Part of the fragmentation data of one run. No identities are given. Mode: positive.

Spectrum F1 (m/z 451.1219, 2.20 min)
n	mass	Height
1	451.122	100
2	449.136	16
3	408.194	9
4	382.903	10
5	354.966	10
6	332.160	12
7	296.889	8
8	263.140	7
9	260.055	9
10	214.001	12
11	170.081	8
12	165.004	10
13	163.030	7
14	138.056	7

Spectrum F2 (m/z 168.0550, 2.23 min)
n	mass	Height
1	168.053	100
2	151.091	11
3	150.052	5
4	146.038	18
5	139.052	18
6	135.044	8
7	131.002	8
8	126.970	13
9	126.045	9
10	125.026	25
11	124.048	15
12	108.946	6
13	102.969	8
14	84.958	19

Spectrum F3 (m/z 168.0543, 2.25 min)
n	mass	Height
1	168.055	100
2	148.057	16
3	148.037	2
4	146.042	2
5	145.018	2
6	139.053	29
7	137.014	2
8	126.045	13
9	125.986	2
10	125.088	2
11	113.036	2
12	109.034	2
13	98.062	3
14	89.051	2

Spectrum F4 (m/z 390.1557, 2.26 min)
n	mass	Height
1	390.154	100
2	360.104	9
3	358.132	14
4	271.084	8
5	247.937	8
6	207.197	12
7	190.086	9
8	184.043	9
9	165.027	10
10	164.071	11
11	164.041	10
12	160.076	9
13	152.034	7
14	120.079	12

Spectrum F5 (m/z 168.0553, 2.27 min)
n	mass	Height
1	168.055	100
2	155.046	12
3	148.062	14
4	147.989	12
5	146.042	10
6	139.047	14
7	135.051	19
8	133.036	20
9	131.003	11
10	126.974	17
11	126.044	45
12	124.086	9
13	117.038	10
14	84.958	22

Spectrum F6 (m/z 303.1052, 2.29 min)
n	mass	Height
1	303.105	100
2	260.197	5
3	259.085	5
4	240.176	9
5	228.048	6
6	221.106	5
7	219.139	5
8	210.040	5
9	185.126	9
10	183.086	5
11	155.021	7
12	135.080	5
13	125.036	7
14	105.070	5

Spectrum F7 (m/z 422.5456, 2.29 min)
n	mass	Height
1	386.026	99
2	381.287	39
3	377.016	100
4	375.174	41
5	288.981	41
6	263.104	47
7	247.935	49
8	232.148	43
9	227.925	41
10	212.916	95
11	149.015	69
12	132.005	42
13	131.006	61
14	88.076	50

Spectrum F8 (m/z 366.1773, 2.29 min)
n	mass	Height
1	348.167	24
2	347.167	100
3	331.087	18
4	322.137	15
5	321.122	21
6	319.117	16
7	297.882	13
8	277.082	16
9	247.146	17
10	228.136	14
11	221.154	13
12	214.093	13
13	136.039	13
14	133.103	14

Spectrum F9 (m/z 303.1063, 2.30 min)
n	mass	Height
1	303.107	100
2	301.139	9
3	281.033	11
4	235.039	9
5	227.225	15
6	227.150	10
7	199.062	9
8	183.052	10
9	166.970	10
10	153.049	8
11	121.027	8
12	118.997	12
13	105.033	12
14	75.063	9

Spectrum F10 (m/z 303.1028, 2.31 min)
n	mass	Height
1	303.105	100
2	286.107	8
3	259.157	8
4	259.071	11
5	240.118	7
6	231.089	7
7	223.078	6
8	207.053	6
9	203.003	6
10	202.056	6
11	163.143	6
12	159.141	7
13	108.085	7
14	86.097	8

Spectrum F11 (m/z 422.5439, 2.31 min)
n	mass	Height
1	420.166	46
2	378.184	34
3	377.021	100
4	376.453	32
5	376.149	55
6	330.059	49
7	329.965	41
8	329.165	33
9	324.018	35
10	227.196	58
11	227.090	30
12	212.924	41
13	167.021	43
14	149.011	34

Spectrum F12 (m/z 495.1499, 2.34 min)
n	mass	Height
1	495.151	100
2	493.135	7
3	437.992	7
4	375.196	10
5	331.185	9
6	330.123	5
7	327.960	5
8	287.143	7
9	249.135	12
10	247.997	9
11	227.023	8
12	193.049	6
13	167.043	6
14	153.025	8

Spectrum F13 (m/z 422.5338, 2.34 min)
n	mass	Height
1	377.017	100
2	358.016	15
3	337.205	17
4	309.994	15
5	306.143	23
6	283.039	15
7	267.142	17
8	223.056	27
9	216.103	16
10	167.023	28
11	149.013	62
12	131.000	23
13	112.987	15
14	106.903	16

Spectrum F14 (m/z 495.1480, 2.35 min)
n	mass	Height
1	495.149	100
2	493.290	5
3	444.086	6
4	375.201	12
5	310.131	5
6	304.036	5
7	261.139	6
8	237.080	5
9	191.095	5
10	142.941	5
11	113.050	5
12	101.062	5
13	97.063	5
14	85.064	7

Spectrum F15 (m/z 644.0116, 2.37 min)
n	mass	Height
1	644.009	100
2	642.341	6
3	642.062	7
4	641.505	7
5	604.341	6
6	603.637	6
7	508.758	6
8	469.014	6
9	394.966	7
10	387.454	6
11	353.921	6
12	333.815	6
13	316.119	7
14	143.067	9

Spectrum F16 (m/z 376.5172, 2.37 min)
n	mass	Height
1	337.246	47
2	333.081	41
3	285.060	35
4	275.115	59
5	262.845	38
6	255.061	43
7	243.144	41
8	242.934	35
9	242.120	33
10	227.176	32
11	220.999	37
12	150.090	33
13	149.013	100
14	131.002	30

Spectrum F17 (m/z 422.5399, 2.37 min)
n	mass	Height
1	420.169	62
2	386.017	100
3	377.013	61
4	376.447	43
5	373.963	52
6	354.114	44
7	351.078	41
8	335.103	86
9	283.058	43
10	279.048	38
11	259.069	41
12	197.133	45
13	167.026	75
14	149.012	66

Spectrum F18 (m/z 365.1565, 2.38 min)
n	mass	Height
1	365.158	36
2	363.163	100

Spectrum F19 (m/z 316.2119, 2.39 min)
n	mass	Height
1	272.855	11
2	271.177	11
3	257.105	13
4	255.163	18
5	207.107	14
6	187.097	14
7	154.006	11
8	147.063	11
9	128.109	18
10	123.119	32
11	120.047	11
12	115.040	14
13	102.092	100
14	81.069	12

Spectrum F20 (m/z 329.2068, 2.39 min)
n	mass	Height
1	327.202	83
2	283.175	11
3	239.150	10
4	221.141	7
5	178.116	5
6	177.112	38
7	134.089	11
8	133.086	100
9	90.063	9
10	89.059	92

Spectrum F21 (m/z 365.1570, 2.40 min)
n	mass	Height
1	365.159	100
2	363.163	91
3	305.156	5

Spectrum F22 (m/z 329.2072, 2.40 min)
n	mass	Height
1	327.202	88
2	283.175	6
3	239.149	6
4	221.142	6
5	178.115	7
6	177.112	35
7	134.089	8
8	133.086	100
9	90.063	6
10	89.059	96

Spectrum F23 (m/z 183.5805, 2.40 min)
n	mass	Height
1	181.037	18
2	163.027	33
3	162.065	13
4	161.064	100
5	161.020	7
6	159.969	16
7	148.058	29
8	145.021	20
9	139.052	45
10	131.974	11
11	126.042	17
12	114.969	7
13	113.035	7
14	97.969	8

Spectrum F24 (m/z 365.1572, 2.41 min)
n	mass	Height
1	365.159	28
2	363.163	100
3	305.157	8

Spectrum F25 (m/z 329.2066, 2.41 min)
n	mass	Height
1	329.210	5
2	327.201	84
3	283.175	5
4	239.150	8
5	221.138	4
6	178.118	7
7	177.112	41
8	134.089	6
9	133.086	100
10	116.069	4
11	90.063	5
12	89.059	96

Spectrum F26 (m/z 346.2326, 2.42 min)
n	mass	Height
1	344.229	5
2	329.206	5
3	328.205	33
4	327.202	100
5	283.175	4
6	178.115	4
7	177.112	19
8	134.089	6
9	133.086	53
10	90.063	5
11	89.060	50

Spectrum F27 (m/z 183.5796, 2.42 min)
n	mass	Height
1	181.042	13
2	163.062	9
3	163.026	22
4	161.064	100
5	160.968	9
6	159.973	13
7	148.058	35
8	145.019	18
9	139.051	73
10	135.049	18
11	126.043	24
12	114.964	9
13	100.990	8
14	97.969	19

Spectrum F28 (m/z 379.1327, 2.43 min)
n	mass	Height
1	379.132	100
2	377.141	75
3	319.134	15
4	277.096	12
5	265.092	11
6	251.079	6
7	245.937	5
8	234.122	5
9	221.071	7
10	177.037	6
11	163.024	5
12	139.092	4
13	134.100	4
14	114.088	4

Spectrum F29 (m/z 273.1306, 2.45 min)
n	mass	Height
1	273.132	100
2	271.149	6
3	240.137	5
4	230.962	6
5	229.153	5
6	220.081	5
7	210.097	5
8	204.130	6
9	187.117	5
10	159.111	8
11	131.003	6
12	119.079	7
13	101.059	6
14	84.078	6

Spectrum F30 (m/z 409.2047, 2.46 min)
n	mass	Height
1	409.205	100
2	407.181	43
3	392.203	17
4	391.196	17
5	365.138	9
6	329.056	12
7	310.155	15
8	246.961	10
9	202.013	9
10	201.122	13
11	189.090	9
12	161.075	12
13	135.080	11
14	132.050	9

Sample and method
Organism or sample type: Homo sapiens
Mass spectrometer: maXis impact HD
Study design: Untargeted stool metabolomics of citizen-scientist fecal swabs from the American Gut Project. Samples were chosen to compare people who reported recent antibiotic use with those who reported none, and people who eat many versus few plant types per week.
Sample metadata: material: stool (fecal swab); extract: 90% ethanol-water; method: reverse-phase C18 LC-MS, maXis Impact HD qTOF
Study: American Gut Phase 1 - Metabolomics
Keywords: human, stool, fecal, metabolome
Accession: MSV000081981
